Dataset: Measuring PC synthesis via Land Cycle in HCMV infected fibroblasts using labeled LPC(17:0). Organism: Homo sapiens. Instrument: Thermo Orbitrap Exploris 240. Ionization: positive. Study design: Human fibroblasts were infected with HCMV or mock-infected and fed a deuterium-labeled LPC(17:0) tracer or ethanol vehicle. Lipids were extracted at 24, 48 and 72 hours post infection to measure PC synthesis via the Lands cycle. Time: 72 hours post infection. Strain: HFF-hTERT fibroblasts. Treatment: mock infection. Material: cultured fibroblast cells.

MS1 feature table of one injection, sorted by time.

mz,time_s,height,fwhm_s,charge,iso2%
748.5408,1308,6.7e4,4,-,-
988.9235,1308,5.8e4,41,-,-
722.5265,1308,5.5e4,9,-,-
565.4345,1308,5.5e4,182,-,-
446.2901,1309,8.6e4,7,-,-
876.5305,1309,6.6e4,7,-,-
564.3590,1310,1.7e5,4,-,-
295.9565,1310,1.2e5,11,-,-
520.3330,1310,1.1e5,5,-,-
920.5563,1310,6.0e4,5,1,-
543.3403,1310,5.8e4,4,-,-
608.3853,1311,1.1e5,5,-,-
565.3532,1311,9.9e4,5,2,-
587.3664,1311,9.7e4,6,2,-
964.5828,1311,8.0e4,3,1,-
310.0085,1311,7.6e4,12,-,-
608.4370,1311,6.7e4,16,-,-
491.3090,1311,5.5e4,4,-,-
445.2333,1311,2.0e5,7,-,-
415.1517,1311,1.1e5,151,1,-
652.4114,1311,1.0e5,5,-,-
635.4647,1312,1.1e5,15,1,-
505.1988,1312,8.0e4,28,1,-
579.4022,1314,2.2e5,16,1,-
607.4335,1314,1.6e5,18,-,-
397.1412,1314,1.1e5,65,-,-
535.3352,1314,5.4e4,7,1,-
631.3926,1314,5.4e4,10,-,-
497.3817,1315,9.9e4,12,1,-
420.8849,1315,6.6e4,14,-,-
663.4958,1315,6.2e4,21,1,-
609.3795,1315,6.2e4,9,2,-
556.8598,1315,5.5e4,13,-,-
488.8723,1315,5.5e4,14,-,-
278.2453,1316,2.2e5,248,-,-
439.1882,1316,9.2e4,20,1,-
692.8346,1316,8.4e4,12,-,-
760.8216,1316,6.9e4,13,-,-
425.1362,1316,5.8e4,16,-,-
447.9040,1316,5.3e4,16,-,-
487.1882,1316,5.8e4,21,-,-
624.8473,1316,5.7e4,9,-,-
828.8091,1316,5.5e4,8,-,-
540.8896,1316,5.3e4,13,-,-
226.9515,1317,3.0e5,14,-,-
379.1307,1317,2.1e5,18,1,-
566.8888,1317,1.9e5,10,-,-
498.9014,1317,1.8e5,12,-,-
634.8762,1317,1.4e5,11,-,-
770.8505,1317,1.4e5,9,1,-
429.2402,1317,1.3e5,20,-,-
838.8375,1317,1.0e5,11,-,-
362.9263,1317,9.3e4,15,-,-
608.8770,1317,6.5e4,11,-,-
430.9139,1318,3.1e5,13,1,-
702.8634,1318,1.8e5,11,-,-
551.3709,1319,1.2e5,17,-,-
209.1172,1324,2.2e5,29,-,-
288.9219,1324,9.2e4,31,-,-
790.5591,1331,8.4e4,20,1,17
209.1172,1353,1.2e5,7,-,-
513.8429,1356,1.2e5,3,-,-
760.5847,1362,6.9e4,4,1,9
209.1172,1367,1.0e5,10,-,-
209.1172,1376,1.1e5,29,-,-
760.5846,1376,5.8e4,4,1,-
760.5847,1399,6.5e4,4,-,-
350.8924,1420,7.8e4,89,-,-
214.9176,1421,7.5e4,71,-,-
282.9049,1425,6.4e4,64,-,-
285.2981,1477,5.7e4,3,-,-
209.1172,1495,7.9e4,104,-,-
295.1903,1587,6.0e4,18,-,-
274.2740,1589,1.2e5,21,-,-
484.2691,1589,2.5e5,82,1,-
489.2246,1592,2.2e5,85,1,-
302.3053,1592,8.6e4,9,-,-
464.2642,1592,6.7e4,63,1,-
660.3527,1593,6.6e4,8,1,-
424.2174,1594,9.0e4,25,-,-
299.0615,1594,7.6e4,14,-,-
358.2012,1594,5.9e5,84,1,-
418.2587,1594,3.5e5,27,1,-
221.1172,1594,1.1e5,22,-,-
453.2247,1594,8.8e4,58,1,-
277.1797,1594,8.1e4,28,-,-
448.2693,1594,7.8e4,34,1,-
720.4098,1594,7.4e4,7,1,-
558.4208,1594,7.0e4,18,-,-
209.1172,1595,3.0e5,16,-,-
483.2715,1595,1.9e5,30,1,-
502.3526,1595,8.7e4,61,-,-
725.3652,1595,6.7e4,8,1,-
423.2142,1596,2.6e5,79,-,-
396.3320,1596,5.7e4,21,-,-
478.3161,1597,3.9e5,17,1,-
466.2586,1597,2.3e5,16,1,-
660.4889,1597,1.5e5,13,1,-
528.4104,1597,1.5e5,14,-,-
848.5138,1597,8.4e4,5,1,-
